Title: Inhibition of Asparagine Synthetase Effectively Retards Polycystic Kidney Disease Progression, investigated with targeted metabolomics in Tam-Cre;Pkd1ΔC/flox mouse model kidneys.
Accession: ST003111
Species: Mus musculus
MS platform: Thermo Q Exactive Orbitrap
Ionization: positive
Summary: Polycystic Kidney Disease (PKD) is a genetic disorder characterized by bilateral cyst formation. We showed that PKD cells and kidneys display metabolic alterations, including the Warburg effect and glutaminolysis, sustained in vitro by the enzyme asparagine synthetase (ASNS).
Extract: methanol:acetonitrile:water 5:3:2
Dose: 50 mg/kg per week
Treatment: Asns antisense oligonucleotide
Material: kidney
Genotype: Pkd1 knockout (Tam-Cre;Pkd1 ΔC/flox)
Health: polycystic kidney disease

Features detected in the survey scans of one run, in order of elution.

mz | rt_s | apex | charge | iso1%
793.053 | 226 | 9.8e4 | - | -
104.107 | 226 | 8.7e4 | - | -
175.954 | 226 | 8.2e4 | - | -
964.527 | 226 | 8.1e4 | 1 | 59
789.621 | 226 | 7.8e4 | - | -
379.917 | 226 | 7.3e4 | - | -
832.585 | 226 | 1.5e6 | 1 | 45
787.604 | 226 | 1.0e6 | - | -
756.553 | 226 | 8.3e5 | 1 | 44
896.539 | 226 | 6.4e5 | 1 | 51
804.552 | 226 | 6.1e5 | 1 | 73
768.590 | 226 | 4.8e5 | - | -
814.573 | 226 | 4.8e5 | 1 | 47
362.926 | 226 | 4.7e5 | - | -
816.590 | 226 | 4.3e5 | - | -
69.045 | 226 | 4.2e5 | - | -
829.053 | 226 | 4.2e5 | 1 | 33
792.555 | 226 | 4.1e5 | 1 | 54
750.544 | 226 | 3.9e5 | - | -
330.204 | 226 | 3.9e5 | - | -
88.112 | 226 | 3.8e5 | - | -
289.177 | 226 | 3.6e5 | - | -
780.554 | 226 | 3.4e5 | - | -
854.568 | 226 | 3.2e5 | - | -
430.914 | 226 | 3.1e5 | - | -
89.731 | 226 | 3.1e5 | - | -
544.340 | 226 | 3.0e5 | 1 | 30
723.541 | 226 | 2.9e5 | 1 | 51
817.560 | 226 | 2.8e5 | 2 | 91
92.062 | 226 | 2.4e5 | - | -
762.592 | 226 | 2.4e5 | - | -
818.606 | 226 | 2.3e5 | 1 | 58
194.118 | 226 | 2.2e5 | - | -
812.520 | 226 | 2.1e5 | 1 | 45
806.061 | 226 | 2.1e5 | - | -
277.910 | 226 | 2.1e5 | - | -
772.526 | 226 | 2.1e5 | 1 | 37
774.543 | 226 | 1.9e5 | 1 | 32
836.615 | 226 | 1.9e5 | 1 | 41
498.901 | 226 | 1.8e5 | - | -
248.164 | 226 | 1.8e5 | - | -
590.322 | 226 | 1.7e5 | - | -
216.923 | 226 | 1.3e5 | - | -
742.539 | 226 | 1.2e5 | 1 | 57
808.487 | 226 | 1.2e5 | - | -
258.146 | 226 | 1.2e5 | - | -
820.582 | 226 | 1.1e5 | 2 | 57
92.173 | 226 | 1.1e5 | - | -
876.571 | 226 | 1.1e5 | - | -
808.078 | 226 | 1.1e5 | - | -
802.537 | 226 | 1.1e5 | - | -
716.523 | 226 | 1.0e5 | - | -
812.558 | 226 | 1.0e5 | 1 | 47
342.264 | 226 | 1.0e5 | - | -
106.086 | 226 | 9.5e4 | - | -
747.609 | 226 | 9.4e4 | - | -
720.591 | 226 | 8.9e4 | - | -
840.589 | 226 | 8.6e4 | - | -
776.560 | 226 | 8.1e4 | - | -
900.571 | 226 | 8.0e4 | - | -
858.601 | 226 | 7.8e4 | - | -
782.062 | 226 | 7.7e4 | - | -
90.067 | 226 | 7.6e4 | - | -
745.594 | 226 | 7.1e4 | - | -
844.526 | 226 | 7.9e5 | 1 | 45
165.113 | 226 | 6.0e5 | - | -
353.220 | 226 | 4.9e5 | - | -
790.574 | 226 | 4.2e5 | - | -
194.154 | 226 | 3.7e5 | - | -
145.986 | 226 | 3.5e5 | - | -
121.966 | 226 | 3.5e5 | - | -
222.954 | 226 | 3.5e5 | - | -
130.159 | 226 | 2.8e5 | - | -
123.964 | 226 | 2.6e5 | - | -
103.956 | 226 | 2.0e5 | - | -
206.140 | 226 | 1.7e5 | - | -
785.590 | 226 | 1.4e5 | - | -
158.154 | 226 | 1.4e5 | - | -
778.536 | 226 | 1.4e5 | - | -
122.097 | 226 | 1.2e5 | - | -
136.062 | 226 | 1.1e5 | - | -
848.557 | 226 | 1.1e5 | - | -
441.188 | 226 | 1.1e5 | - | -
182.190 | 226 | 9.8e4 | - | -
811.669 | 226 | 8.4e4 | - | -
689.559 | 226 | 7.7e4 | - | -
176.143 | 226 | 7.6e4 | - | -
842.603 | 226 | 7.1e4 | - | -
230.140 | 227 | 1.2e6 | - | -
200.972 | 227 | 1.2e6 | - | -
118.086 | 227 | 1.1e6 | - | -
224.988 | 227 | 9.0e5 | - | -
182.962 | 227 | 6.6e5 | - | -
568.340 | 227 | 4.3e5 | 1 | 35
221.994 | 227 | 4.2e5 | - | -
312.193 | 227 | 2.4e5 | - | -
241.204 | 227 | 1.1e6 | 2 | 28
354.932 | 227 | 5.8e5 | - | -
315.929 | 227 | 4.9e5 | - | -
370.246 | 227 | 3.6e5 | - | -
820.622 | 227 | 2.0e5 | - | -
91.008 | 227 | 1.3e6 | - | -
73.532 | 227 | 1.2e6 | - | -
145.954 | 227 | 1.1e6 | - | -
181.014 | 227 | 1.0e6 | - | -
133.033 | 227 | 1.0e6 | - | -
332.916 | 227 | 1.0e6 | - | -
334.912 | 227 | 9.9e5 | - | -
410.725 | 227 | 8.1e5 | 2 | 64
120.526 | 227 | 8.0e5 | - | -
291.890 | 227 | 6.9e5 | - | -
163.965 | 227 | 5.9e5 | - | -
92.006 | 227 | 5.6e5 | - | -
102.509 | 227 | 5.6e5 | - | -
176.492 | 227 | 5.4e5 | - | -
183.010 | 227 | 4.9e5 | - | -
293.885 | 227 | 4.8e5 | - | -
125.972 | 227 | 4.4e5 | - | -
380.240 | 227 | 3.7e5 | - | -
142.984 | 227 | 3.5e5 | - | -
390.727 | 227 | 3.3e5 | - | -
380.742 | 227 | 3.2e5 | - | -
177.981 | 227 | 2.8e5 | - | -
114.526 | 227 | 2.7e5 | - | -
788.613 | 227 | 2.6e5 | - | -
289.889 | 227 | 1.7e6 | - | -
133.530 | 227 | 1.6e6 | - | -
161.970 | 227 | 1.5e6 | - | -
100.011 | 227 | 1.4e6 | - | -
185.983 | 227 | 1.3e6 | - | -
792.591 | 227 | 1.3e6 | 1 | 60
151.035 | 227 | 1.2e6 | - | -
143.981 | 227 | 1.2e6 | - | -
379.243 | 227 | 1.1e6 | 2 | 53
112.517 | 227 | 1.1e6 | - | -
185.997 | 227 | 1.0e6 | - | -
101.012 | 227 | 9.1e5 | - | -
187.981 | 227 | 8.5e5 | - | -
113.528 | 227 | 7.9e5 | - | -
134.530 | 227 | 7.3e5 | - | -
211.010 | 227 | 6.9e5 | - | -
505.713 | 227 | 6.7e5 | 2 | 73
118.028 | 227 | 6.6e5 | - | -
83.038 | 227 | 6.4e5 | - | -
307.900 | 227 | 6.3e5 | - | -
121.023 | 227 | 5.9e5 | - | -
114.558 | 227 | 5.7e5 | - | -
291.885 | 227 | 5.5e5 | - | -
182.022 | 227 | 5.2e5 | - | -
102.553 | 227 | 5.1e5 | - | -
332.911 | 227 | 5.1e5 | - | -
505.214 | 227 | 5.1e5 | - | -
114.518 | 227 | 5.0e5 | - | -
123.040 | 227 | 4.8e5 | - | -
98.961 | 227 | 4.8e5 | - | -
92.005 | 227 | 4.7e5 | - | -
106.520 | 227 | 4.5e5 | - | -
133.032 | 227 | 4.4e5 | - | -
145.981 | 227 | 4.1e5 | - | -
327.918 | 227 | 4.0e5 | - | -
326.937 | 227 | 3.4e5 | - | -
784.583 | 227 | 3.3e5 | - | -
153.959 | 227 | 3.3e5 | - | -
758.570 | 227 | 3.2e5 | - | -
157.988 | 227 | 3.2e5 | - | -
769.593 | 227 | 3.0e5 | - | -
414.773 | 227 | 3.0e5 | - | -
144.989 | 227 | 3.0e5 | - | -
746.606 | 227 | 2.8e5 | - | -
133.030 | 227 | 2.7e5 | - | -
185.627 | 227 | 2.6e5 | - | -
210.013 | 227 | 2.5e5 | - | -
124.964 | 227 | 2.3e5 | - | -
817.594 | 227 | 2.3e5 | - | -
271.106 | 227 | 2.1e5 | - | -
100.957 | 227 | 2.0e5 | - | -
153.033 | 227 | 2.0e5 | - | -
120.026 | 228 | 1.6e6 | - | -
117.960 | 228 | 1.5e6 | - | -
140.962 | 228 | 1.4e6 | - | -
108.518 | 228 | 1.1e6 | - | -
153.993 | 228 | 1.1e6 | - | -
91.009 | 228 | 1.1e6 | - | -
112.967 | 228 | 1.1e6 | - | -
113.518 | 228 | 1.1e6 | - | -
412.740 | 228 | 9.5e5 | 2 | 38
69.994 | 228 | 9.0e5 | - | -
430.250 | 228 | 8.7e5 | - | -
184.485 | 228 | 8.4e5 | - | -
92.504 | 228 | 8.4e5 | - | -
286.892 | 228 | 6.5e5 | - | -
132.032 | 228 | 6.1e5 | - | -
190.978 | 228 | 5.6e5 | - | -
129.524 | 228 | 5.1e5 | - | -
131.035 | 228 | 5.0e5 | - | -
152.047 | 228 | 4.9e5 | - | -
91.006 | 228 | 4.7e5 | - | -
130.035 | 228 | 4.2e5 | - | -
411.722 | 228 | 3.6e5 | - | -
83.536 | 228 | 3.3e5 | - | -
208.015 | 228 | 3.3e5 | - | -
154.979 | 228 | 3.1e5 | - | -
271.894 | 228 | 3.1e5 | - | -
442.748 | 228 | 3.1e5 | - | -
175.480 | 228 | 3.1e5 | - | -
134.041 | 228 | 2.9e5 | - | -
288.893 | 228 | 2.6e5 | - | -
202.996 | 228 | 2.5e5 | - | -
751.547 | 228 | 2.5e5 | - | -
118.029 | 228 | 2.4e5 | - | -
781.557 | 228 | 2.3e5 | - | -
906.495 | 228 | 2.3e5 | - | -
385.167 | 228 | 2.3e5 | - | -
87.510 | 228 | 2.2e5 | - | -
409.724 | 228 | 1.6e6 | - | -
68.993 | 228 | 1.4e6 | - | -
108.023 | 228 | 1.1e6 | - | -
95.044 | 228 | 8.7e5 | - | -
78.999 | 228 | 8.6e5 | - | -
175.492 | 228 | 8.6e5 | - | -
131.022 | 228 | 8.0e5 | - | -
433.265 | 228 | 7.9e5 | - | -
119.514 | 228 | 7.2e5 | - | -
94.546 | 228 | 6.0e5 | - | -
158.972 | 228 | 4.0e5 | - | -
119.515 | 228 | 3.7e5 | - | -
203.022 | 228 | 3.2e5 | - | -
435.758 | 228 | 3.0e5 | - | -
414.764 | 228 | 2.4e5 | - | -
133.975 | 228 | 2.3e5 | - | -
415.771 | 228 | 2.2e5 | - | -
451.261 | 228 | 1.9e5 | - | -
125.986 | 228 | 1.5e6 | - | -
154.967 | 228 | 1.4e6 | - | -
407.756 | 228 | 1.4e6 | 2 | 68
422.762 | 228 | 1.3e6 | 2 | 43
478.330 | 228 | 9.7e5 | 1 | 22
172.977 | 228 | 8.4e5 | - | -
99.011 | 228 | 8.1e5 | - | -
342.278 | 228 | 6.7e5 | - | -
702.563 | 228 | 6.5e5 | - | -
117.024 | 228 | 6.2e5 | - | -
196.994 | 228 | 6.2e5 | - | -
402.735 | 228 | 5.8e5 | 1 | 36
438.298 | 228 | 5.7e5 | - | -
163.984 | 228 | 5.7e5 | - | -
437.754 | 228 | 5.3e5 | - | -
150.996 | 228 | 5.2e5 | - | -
96.515 | 228 | 5.0e5 | - | -
422.732 | 228 | 4.7e5 | - | -
101.010 | 228 | 4.6e5 | - | -
193.999 | 228 | 4.2e5 | - | -
313.929 | 228 | 3.9e5 | - | -
496.220 | 228 | 3.9e5 | 2 | 64
110.542 | 228 | 3.6e5 | - | -
122.964 | 228 | 3.5e5 | - | -
794.605 | 228 | 3.4e5 | - | -
169.997 | 228 | 3.3e5 | - | -
812.613 | 228 | 3.1e5 | - | -
160.984 | 228 | 3.0e5 | - | -
166.994 | 228 | 3.0e5 | - | -
423.740 | 228 | 2.8e5 | - | -
458.267 | 228 | 2.7e5 | - | -
423.733 | 228 | 2.4e5 | - | -
237.020 | 228 | 2.2e5 | - | -
119.957 | 228 | 2.0e5 | - | -
88.004 | 228 | 2.0e5 | - | -
128.970 | 228 | 2.0e5 | - | -
139.527 | 228 | 1.5e5 | - | -
415.261 | 228 | 1.4e6 | 1 | 16
168.999 | 228 | 1.3e6 | - | -
418.748 | 228 | 1.0e6 | 2 | 56
421.265 | 228 | 8.7e5 | 2 | 43
443.756 | 228 | 8.7e5 | 2 | 56
429.750 | 228 | 7.5e5 | - | -
131.023 | 228 | 7.4e5 | - | -
161.494 | 228 | 7.0e5 | - | -
165.983 | 228 | 6.8e5 | - | -
504.713 | 228 | 6.3e5 | - | -
437.252 | 228 | 5.8e5 | - | -
150.988 | 228 | 5.4e5 | - | -
411.758 | 228 | 5.3e5 | - | -
834.531 | 228 | 5.2e5 | - | -
405.740 | 228 | 5.0e5 | - | -
126.031 | 228 | 3.3e5 | - | -
830.570 | 228 | 3.2e5 | - | -
434.774 | 228 | 3.2e5 | - | -
152.489 | 228 | 3.2e5 | - | -
399.770 | 228 | 3.0e5 | - | -
383.167 | 228 | 2.9e5 | - | -
497.221 | 228 | 2.9e5 | - | -
430.238 | 228 | 2.8e5 | - | -
155.003 | 228 | 2.3e5 | - | -
770.560 | 228 | 2.3e5 | - | -
415.274 | 228 | 1.9e5 | - | -
137.038 | 229 | 1.6e6 | - | -
105.016 | 229 | 1.6e6 | - | -
411.740 | 229 | 1.4e6 | 2 | 51
432.764 | 229 | 1.3e6 | - | -
503.713 | 229 | 7.9e5 | 2 | 68
389.727 | 229 | 7.0e5 | 2 | 60
117.025 | 229 | 6.7e5 | - | -
96.011 | 229 | 5.9e5 | - | -
127.972 | 229 | 5.9e5 | - | -
181.996 | 229 | 5.2e5 | - | -
193.504 | 229 | 4.9e5 | - | -
166.991 | 229 | 4.8e5 | - | -
351.283 | 229 | 4.0e5 | - | -
126.030 | 229 | 3.5e5 | - | -
115.527 | 229 | 3.5e5 | - | -
155.987 | 229 | 3.4e5 | - | -
214.004 | 229 | 2.6e5 | - | -
341.924 | 229 | 2.1e5 | - | -
96.961 | 229 | 2.0e5 | - | -
400.766 | 229 | 2.0e5 | - | -
178.991 | 229 | 1.1e6 | - | -
423.758 | 229 | 1.0e6 | 2 | 45
457.765 | 229 | 4.6e5 | - | -
131.023 | 229 | 4.2e5 | - | -
172.991 | 229 | 3.8e5 | - | -
342.780 | 229 | 3.1e5 | - | -
118.017 | 229 | 2.8e5 | - | -
401.727 | 229 | 2.3e5 | - | -
137.539 | 229 | 1.5e5 | - | -
76.039 | 229 | 1.5e5 | - | -
420.764 | 229 | 1.4e6 | - | -
701.559 | 229 | 1.0e6 | - | -
300.633 | 229 | 6.5e5 | - | -
125.964 | 229 | 4.9e5 | - | -
288.633 | 229 | 4.5e5 | - | -
464.314 | 229 | 2.6e5 | - | -
412.260 | 229 | 2.2e5 | - | -
177.981 | 229 | 1.7e5 | - | -
197.992 | 229 | 1.6e5 | - | -
445.772 | 229 | 1.5e5 | - | -
410.226 | 230 | 8.5e5 | - | -
415.763 | 230 | 6.6e5 | - | -
84.081 | 230 | 3.2e5 | - | -
289.631 | 230 | 2.7e5 | - | -
82.022 | 230 | 2.0e5 | - | -
106.520 | 230 | 1.7e5 | - | -
131.035 | 230 | 6.4e5 | - | -
274.625 | 230 | 3.6e5 | - | -
104.031 | 230 | 2.1e5 | - | -
105.520 | 230 | 7.9e5 | - | -
102.536 | 230 | 7.1e5 | - | -
494.324 | 230 | 3.7e5 | - | -
415.171 | 230 | 2.3e5 | - | -
433.298 | 230 | 1.9e5 | - | -
433.735 | 230 | 1.4e5 | - | -
85.076 | 231 | 8.1e5 | - | -
74.060 | 231 | 2.7e5 | - | -
91.028 | 231 | 1.8e5 | - | -
108.524 | 231 | 1.5e5 | - | -
329.918 | 231 | 1.0e5 | - | -
524.371 | 231 | 1.1e6 | - | -
113.519 | 231 | 2.6e5 | - | -
91.009 | 231 | 2.4e5 | - | -
406.748 | 231 | 2.0e5 | - | -
405.238 | 231 | 1.3e5 | - | -
110.008 | 231 | 2.8e5 | - | -
291.885 | 231 | 1.2e5 | - | -
117.028 | 232 | 5.9e5 | - | -
525.375 | 232 | 3.3e5 | - | -
206.020 | 232 | 1.8e5 | - | -
121.065 | 232 | 1.5e5 | - | -
269.211 | 232 | 1.4e5 | - | -
271.227 | 232 | 1.4e5 | - | -
227.944 | 232 | 1.4e5 | - | -
164.993 | 232 | 1.0e5 | - | -
310.162 | 232 | 8.1e5 | 2 | 35
297.242 | 233 | 8.9e4 | - | -
139.041 | 233 | 4.1e5 | - | -
155.987 | 233 | 3.1e5 | - | -
290.913 | 233 | 1.5e5 | - | -
112.020 | 233 | 1.4e5 | - | -
199.949 | 233 | 1.1e5 | - | -
175.090 | 233 | 1.1e5 | - | -
144.066 | 233 | 1.1e5 | - | -
131.930 | 233 | 7.6e5 | - | -
320.883 | 233 | 4.6e5 | - | -
170.961 | 233 | 3.8e5 | - | -
131.023 | 233 | 2.4e5 | - | -
133.927 | 233 | 2.1e5 | - | -
360.124 | 233 | 1.9e5 | - | -
99.015 | 233 | 1.4e5 | - | -
130.008 | 233 | 1.1e5 | - | -
318.887 | 234 | 1.4e6 | - | -
213.983 | 234 | 5.7e5 | - | -
201.976 | 234 | 4.7e5 | - | -
113.029 | 234 | 3.4e5 | - | -
295.871 | 234 | 3.0e5 | - | -
330.675 | 234 | 2.1e5 | - | -
308.858 | 234 | 1.9e5 | - | -
191.962 | 234 | 1.4e5 | - | -
115.968 | 234 | 1.2e5 | - | -
130.979 | 234 | 1.2e5 | - | -
104.522 | 234 | 9.8e4 | - | -
316.891 | 234 | 2.3e5 | - | -
203.971 | 234 | 1.6e5 | - | -
